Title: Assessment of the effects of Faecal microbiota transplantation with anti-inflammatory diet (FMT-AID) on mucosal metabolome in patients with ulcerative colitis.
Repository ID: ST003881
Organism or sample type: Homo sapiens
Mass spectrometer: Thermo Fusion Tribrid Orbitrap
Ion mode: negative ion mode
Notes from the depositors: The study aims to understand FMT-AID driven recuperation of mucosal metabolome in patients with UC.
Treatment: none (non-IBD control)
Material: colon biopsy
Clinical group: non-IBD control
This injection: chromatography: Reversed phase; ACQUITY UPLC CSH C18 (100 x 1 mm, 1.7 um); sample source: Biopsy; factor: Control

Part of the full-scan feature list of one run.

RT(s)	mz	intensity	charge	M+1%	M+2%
107	154.8984	7.8e4	-	-	-
107	441.6815	6.6e4	-	-	-
107	439.6845	6.4e4	-	-	-
107	443.6785	4.6e4	-	-	-
107	437.6875	3.3e4	-	-	-
107	135.9019	3.1e4	-	-	-
107	91.0132	2.4e4	-	-	-
107	162.8423	1.9e4	-	-	-
107	445.6756	1.7e4	-	-	-
107	188.9076	1.6e4	-	-	-
107	277.7702	1.5e4	-	-	-
107	170.8708	1.5e4	-	-	-
107	199.7995	1.3e4	-	-	-
107	469.7128	1.3e4	-	-	-
107	196.8949	1.2e4	-	-	-
107	471.7098	1.0e4	-	-	-
107	199.8372	8.9e3	-	-	-
109	94.9249	9.1e4	-	-	-
109	173.0050	6.2e4	-	-	-
109	197.9024	5.8e4	-	-	-
109	156.8955	5.3e4	-	-	-
109	174.8872	3.0e4	-	-	-
109	192.9900	2.8e4	-	-	-
109	187.8737	2.3e4	-	-	-
109	181.0367	2.2e4	-	-	-
109	152.8837	1.8e4	-	-	-
109	96.9220	1.7e4	-	-	-
109	252.9459	1.7e4	-	-	-
109	150.8866	1.5e4	-	-	-
109	144.8696	1.2e4	-	-	-
109	264.1373	1.2e4	-	-	-
109	146.8667	1.2e4	-	-	-
109	467.7158	1.1e4	-	-	-
109	241.7935	1.1e4	-	-	-
109	254.9809	1.1e4	-	-	-
109	156.9158	1.1e4	-	-	-
109	224.8831	1.0e4	-	-	-
109	135.0340	8.3e3	-	-	-
109	201.8706	8.1e3	-	-	-
109	161.8423	6.7e3	-	-	-
111	154.9187	4.0e4	-	-	-
111	286.9254	3.7e4	-	-	-
111	288.9226	3.6e4	-	-	-
111	127.8701	3.4e4	-	-	-
111	250.9487	3.2e4	-	-	-
111	136.0282	2.7e4	-	-	-
111	195.8168	2.2e4	-	-	-
111	197.8404	1.6e4	-	-	-
111	92.0253	1.6e4	-	-	-
111	260.9775	1.5e4	-	-	-
111	195.8184	1.3e4	-	-	-
111	195.8430	1.3e4	-	-	-
111	199.8735	1.2e4	-	-	-
111	290.9197	1.1e4	-	-	-
111	243.7906	9.5e3	-	-	-
111	128.8813	8.8e3	-	-	-
111	180.8596	7.4e3	-	-	-
111	441.0921	7.3e3	-	-	-
111	236.8578	7.2e3	-	-	-
113	104.9537	4.7e4	-	-	-
113	161.8498	4.6e4	-	-	-
113	203.8444	3.5e4	-	-	-
113	179.8421	3.0e4	-	-	-
113	197.7772	2.1e4	-	-	-
113	195.7807	1.8e4	-	-	-
113	165.8439	1.6e4	-	-	-
113	264.0740	1.3e4	-	-	-
113	199.7736	1.0e4	-	-	-
113	176.8842	9.5e3	-	-	-
113	136.9323	7.8e3	-	-	-
113	221.8251	7.2e3	-	-	-
115	125.8731	5.9e4	-	-	-
115	163.8469	4.3e4	-	-	-
115	177.8448	4.0e4	-	-	-
115	187.9910	3.3e4	-	-	-
115	119.9469	3.1e4	-	-	-
115	164.0120	3.1e4	-	-	-
115	226.0123	2.0e4	-	-	-
115	199.8995	1.9e4	-	-	-
115	211.8309	1.7e4	-	-	-
115	252.9002	1.4e4	-	-	-
115	262.9292	1.3e4	-	-	-
115	121.9439	1.1e4	-	-	-
115	181.8374	1.1e4	-	-	-
115	166.0090	1.0e4	-	-	-
115	254.8974	7.6e3	-	-	-
116	129.0385	8.9e4	1	13	-
116	288.8770	7.4e4	-	-	-
116	222.8114	7.1e4	-	-	-
116	290.8740	6.8e4	-	-	-
116	166.9243	5.5e4	-	-	-
116	160.0615	4.3e4	-	-	-
116	302.0664	3.9e4	-	-	-
116	219.8565	2.6e4	-	-	-
116	292.8711	2.3e4	-	-	-
116	247.9646	2.0e4	-	-	-
116	304.0634	1.4e4	-	-	-
116	227.8431	1.3e4	-	-	-
116	216.8220	1.3e4	-	-	-
116	247.9847	1.2e4	-	-	-
116	187.0029	9.9e3	-	-	-
116	247.9943	8.9e3	-	-	-
116	90.9962	8.4e3	-	-	-
116	156.0301	8.2e3	-	-	-
116	234.9119	7.7e3	-	-	-
116	169.8337	6.5e3	-	-	-
118	185.8751	8.1e4	1	19	47
118	219.8455	6.4e4	-	-	-
118	231.8808	4.0e4	-	-	-
118	91.0133	2.7e4	-	-	-
118	253.8270	2.6e4	-	-	-
118	256.8221	2.6e4	-	-	-
118	229.8821	2.4e4	-	-	-
118	261.8134	2.2e4	-	-	-
118	208.9849	2.1e4	-	-	-
118	189.8710	2.0e4	-	-	-
118	317.8306	1.8e4	-	-	-
118	219.8627	1.6e4	-	-	-
118	241.8236	1.5e4	-	-	-
118	213.8734	1.4e4	-	-	-
118	243.8617	1.4e4	-	-	-
118	272.9580	1.3e4	-	-	-
118	277.8610	1.2e4	-	-	-
118	264.9813	1.1e4	-	-	-
118	260.8162	9.5e3	-	-	-
118	159.0298	8.1e3	-	-	-
120	265.8511	6.6e4	-	-	-
120	196.0228	5.9e4	-	-	-
120	228.8460	5.8e4	-	-	-
120	244.8581	5.7e4	-	-	-
120	267.8482	4.8e4	-	-	-
120	221.8426	4.1e4	-	-	-
120	230.8432	4.0e4	-	-	-
120	288.1203	3.6e4	-	-	-
120	246.8553	3.3e4	-	-	-
120	315.8335	3.1e4	-	-	-
120	258.8191	2.8e4	-	-	-
120	301.8263	2.8e4	-	-	-
120	299.8292	2.8e4	-	-	-
120	229.8743	2.8e4	-	-	-
120	233.8777	2.5e4	-	-	-
120	184.8787	2.1e4	-	-	-
120	200.8510	1.5e4	-	-	-
120	367.9274	1.5e4	-	-	-
120	403.9041	1.3e4	-	-	-
120	228.8857	1.2e4	-	-	-
120	281.8631	1.0e4	-	-	-
120	279.8579	1.0e4	-	-	-
120	262.8562	1.0e4	-	-	-
120	243.8207	9.1e3	-	-	-
120	300.9024	8.7e3	-	-	-
120	238.0254	7.5e3	-	-	-
120	339.8532	7.2e3	-	-	-
120	210.9819	7.0e3	-	-	-
120	275.8454	6.8e3	-	-	-
122	278.8286	5.7e4	-	-	-
122	280.8256	3.4e4	-	-	-
122	275.8799	3.2e4	-	-	-
122	263.8525	3.2e4	-	-	-
122	203.0188	2.9e4	-	-	-
122	176.8748	2.7e4	-	-	-
122	184.9857	1.8e4	-	-	-
122	140.9938	1.3e4	-	-	-
122	137.8989	1.2e4	-	-	-
122	231.8714	1.1e4	-	-	-
122	210.8800	9.5e3	-	-	-
122	178.8719	9.4e3	-	-	-
122	223.9021	9.0e3	-	-	-
122	277.8425	8.5e3	-	-	-
122	264.0105	7.0e3	-	-	-
122	195.9039	7.0e3	-	-	-
123	216.9853	3.5e4	-	-	-
123	232.9148	2.4e4	-	-	-
123	172.9623	1.7e4	-	-	-
123	163.8973	1.6e4	-	-	-
123	183.8483	1.6e4	-	-	-
123	325.8623	1.4e4	-	-	-
123	238.8749	1.3e4	-	-	-
123	271.0574	1.3e4	-	-	-
123	405.9012	1.3e4	-	-	-
123	185.8454	1.2e4	-	-	-
123	277.8769	1.2e4	-	-	-
123	119.9074	1.1e4	-	-	-
123	132.8677	9.8e3	-	-	-
123	137.0355	9.7e3	-	-	-
123	174.9779	9.2e3	-	-	-
125	214.9882	9.7e4	-	-	-
125	289.9369	1.3e4	-	-	-
125	377.9563	1.1e4	-	-	-
125	155.8740	1.1e4	-	-	-
125	221.0780	7.5e3	-	-	-
125	85.0293	6.8e3	-	-	-
127	164.9569	5.2e4	-	-	-
127	267.0253	3.4e4	-	-	-
127	212.9807	9.7e3	-	-	-
127	135.8947	9.6e3	-	-	-
127	297.9548	9.5e3	-	-	-
127	277.9368	9.4e3	-	-	-
127	208.9320	9.4e3	-	-	-
127	126.9049	8.6e3	-	-	-
127	78.9187	6.1e3	-	-	-
129	242.0073	5.4e4	-	-	-
129	71.0137	5.2e4	-	-	-
129	73.0293	2.8e4	-	-	-
129	237.9946	2.4e4	-	-	-
129	204.9667	1.8e4	-	-	-
129	269.0240	9.9e3	-	-	-
129	261.9419	9.9e3	-	-	-
129	102.9332	8.2e3	-	-	-
129	112.0515	8.1e3	-	-	-
129	201.0420	8.1e3	-	-	-
131	185.0067	2.5e4	-	-	-
131	234.9774	9.6e3	-	-	-
131	327.0100	8.9e3	-	-	-
131	116.9259	8.3e3	-	-	-
131	328.9958	7.4e3	-	-	-
132	182.9911	8.2e4	-	-	-
132	188.0564	3.3e4	-	-	-
132	244.9617	2.5e4	-	-	-
132	361.0891	1.6e4	-	-	-
132	161.0091	1.4e4	-	-	-
132	247.0938	1.3e4	-	-	-
132	206.9888	1.1e4	-	-	-
132	312.9492	1.1e4	-	-	-
132	451.1208	9.4e3	-	-	-
132	238.9129	8.8e3	-	-	-
132	162.9337	8.8e3	-	-	-
132	234.9531	7.9e3	-	-	-
134	359.0734	5.4e4	1	16	-
134	90.9940	3.9e4	-	-	-
134	151.0051	1.6e4	-	-	-
134	250.9787	1.4e4	-	-	-
134	443.1074	1.3e4	-	-	-
134	200.9718	1.2e4	-	-	-
134	313.9593	9.3e3	-	-	-
134	289.0769	8.9e3	-	-	-
134	240.9029	7.0e3	-	-	-
134	161.0262	6.2e3	-	-	-
134	97.9593	5.9e3	-	-	-
136	214.0218	7.2e4	-	-	-
136	152.0231	4.2e4	-	-	-
136	351.1128	3.9e4	1	18	-
136	250.9516	3.0e4	-	-	-
136	303.0597	2.2e4	-	-	-
136	249.0032	2.0e4	-	-	-
136	150.0182	1.7e4	-	-	-
136	289.0191	1.4e4	-	-	-
136	203.9461	1.3e4	-	-	-
136	305.9318	1.2e4	-	-	-
136	348.9717	1.1e4	-	-	-
136	363.9362	9.4e3	-	-	-
136	270.9851	7.3e3	-	-	-
136	283.9028	7.2e3	-	-	-
136	195.0511	5.4e3	-	-	-
138	395.0959	6.0e4	1	14	-
138	280.9843	3.5e4	-	-	-
138	236.0039	3.3e4	-	-	-
138	287.0012	2.2e4	-	-	-
138	270.9757	2.1e4	-	-	-
138	151.0468	1.7e4	-	-	-
138	151.0293	1.6e4	-	-	-
138	108.0201	1.6e4	-	-	-
138	290.9441	9.1e3	-	-	-
138	184.8897	7.0e3	-	-	-
138	326.9718	7.0e3	-	-	-
139	296.9994	7.8e3	-	-	-
139	177.0209	6.5e3	-	-	-
141	372.1051	2.4e4	-	-	-
141	147.0662	1.9e4	-	-	-
141	175.0611	1.1e4	-	-	-
141	259.9339	1.1e4	-	-	-
141	273.0731	1.1e4	-	-	-
141	276.0176	1.0e4	-	-	-
141	248.9096	7.4e3	-	-	-
141	199.9363	6.4e3	-	-	-
143	275.0101	3.8e4	-	-	-
143	105.0171	3.0e4	-	-	-
143	418.0970	2.2e4	-	-	-
143	118.9984	1.3e4	-	-	-
143	389.0029	1.2e4	-	-	-
143	243.0544	8.7e3	-	-	-
143	195.9891	4.9e3	-	-	-
145	321.0154	2.5e4	-	-	-
145	148.0073	1.7e4	-	-	-
145	125.0355	6.8e3	-	-	-
146	312.0951	8.4e4	1	11	-
146	196.9856	1.8e4	-	-	-
146	166.0145	1.0e4	-	-	-
146	197.0317	9.2e3	-	-	-
146	247.9626	7.3e3	-	-	-
146	106.0225	6.9e3	-	-	-
146	370.9973	6.9e3	-	-	-
146	342.9973	6.0e3	-	-	-
146	228.9603	4.7e3	-	-	-
148	248.0541	7.5e4	1	12	-
148	180.0666	4.6e4	-	-	-
148	90.9948	2.3e4	-	-	-
148	198.0384	2.2e4	-	-	-
148	316.0415	1.8e4	-	-	-
148	243.0695	1.5e4	-	-	-
148	310.0247	1.3e4	-	-	-
148	329.0853	1.2e4	-	-	-
148	232.9446	1.1e4	-	-	-
148	116.9308	1.0e4	-	-	-
148	307.0553	8.3e3	-	-	-
148	378.0122	6.4e3	-	-	-
150	189.0404	5.5e4	-	-	-
150	91.0131	3.5e4	-	-	-
150	88.0402	3.3e4	-	-	-
150	289.0573	1.4e4	-	-	-
150	252.9164	1.2e4	-	-	-
150	352.0513	1.2e4	-	-	-
150	324.9888	1.0e4	-	-	-
150	361.9987	7.2e3	-	-	-
150	196.9411	7.0e3	-	-	-
150	224.9214	6.8e3	-	-	-
150	97.9593	6.6e3	-	-	-
150	246.9680	5.3e3	-	-	-
152	88.9879	7.4e4	-	-	-
152	369.0085	5.4e3	-	-	-
154	455.9724	2.8e4	-	-	-
154	374.1207	2.4e4	-	-	-
154	244.0595	2.3e4	-	-	-
154	289.0774	1.8e4	-	-	-
154	289.0120	1.6e4	-	-	-
154	243.0565	1.5e4	-	-	-
154	342.9875	1.5e4	-	-	-
154	243.0192	1.4e4	-	-	-
154	373.0203	1.3e4	-	-	-
154	377.9561	1.0e4	-	-	-
154	333.0578	9.9e3	-	-	-
154	331.0785	9.8e3	-	-	-
154	112.0232	7.6e3	-	-	-
154	201.1133	7.3e3	-	-	-
155	387.9849	9.5e4	1	11	-
155	360.9983	8.2e4	-	-	-
155	379.0373	7.2e4	1	13	-
155	357.0554	6.7e4	1	16	-
155	319.0784	6.2e4	1	11	-
155	333.0942	6.2e4	1	15	-
155	341.0392	5.9e4	-	-	-
155	511.1433	5.3e4	1	22	-
155	191.9462	3.9e4	-	-	-
155	110.0246	2.1e4	-	-	-
155	437.9674	2.1e4	-	-	-
155	200.0564	2.0e4	-	-	-
155	290.0650	1.8e4	-	-	-
155	269.0589	1.2e4	-	-	-
155	473.0741	1.1e4	-	-	-
155	278.0182	9.6e3	-	-	-
155	72.2667	6.2e3	-	-	-
157	157.9008	3.4e4	-	-	-
157	243.0698	2.2e4	-	-	-
157	289.0783	2.0e4	-	-	-
157	333.0321	1.2e4	-	-	-
157	243.1050	1.1e4	-	-	-
157	385.9896	7.3e3	-	-	-
157	103.9200	6.8e3	-	-	-
159	289.1225	1.2e4	-	-	-
159	212.9976	1.0e4	-	-	-
159	201.9061	8.4e3	-	-	-
159	102.9327	6.8e3	-	-	-
159	200.9333	6.2e3	-	-	-
159	144.0301	6.0e3	-	-	-
161	90.9934	3.7e4	-	-	-
161	196.8851	1.0e4	-	-	-
161	123.9463	7.4e3	-	-	-
161	422.0877	7.3e3	-	-	-
161	91.0990	5.4e3	-	-	-
162	186.9037	2.3e4	-	-	-
162	130.0872	1.9e4	-	-	-
162	104.0207	1.6e4	-	-	-
162	142.9137	1.4e4	-	-	-
164	164.9474	7.5e4	-	-	-
164	126.0195	1.1e4	-	-	-
164	95.0249	1.1e4	-	-	-
164	110.9756	7.7e3	-	-	-
166	90.9938	3.9e4	-	-	-
166	226.9181	3.8e4	-	-	-
166	286.9699	7.3e3	-	-	-
166	202.9158	6.1e3	-	-	-
168	205.9327	1.4e4	-	-	-
168	309.8701	1.1e4	-	-	-
168	180.9125	1.0e4	-	-	-
168	187.8888	7.4e3	-	-	-
168	320.8865	7.0e3	-	-	-
168	299.9192	6.3e3	-	-	-
168	384.9356	6.2e3	-	-	-
168	238.9317	5.7e3	-	-	-
168	174.9515	5.4e3	-	-	-
168	289.9369	5.3e3	-	-	-
170	72.9929	5.1e4	-	-	-
170	91.0018	3.7e4	-	-	-
170	261.8511	2.0e4	-	-	-
170	283.9134	8.3e3	-	-	-
171	241.8826	3.5e4	-	-	-
171	163.9413	1.5e4	-	-	-
171	235.9447	6.2e3	-	-	-
171	326.9037	5.7e3	-	-	-
171	183.0662	5.3e3	-	-	-
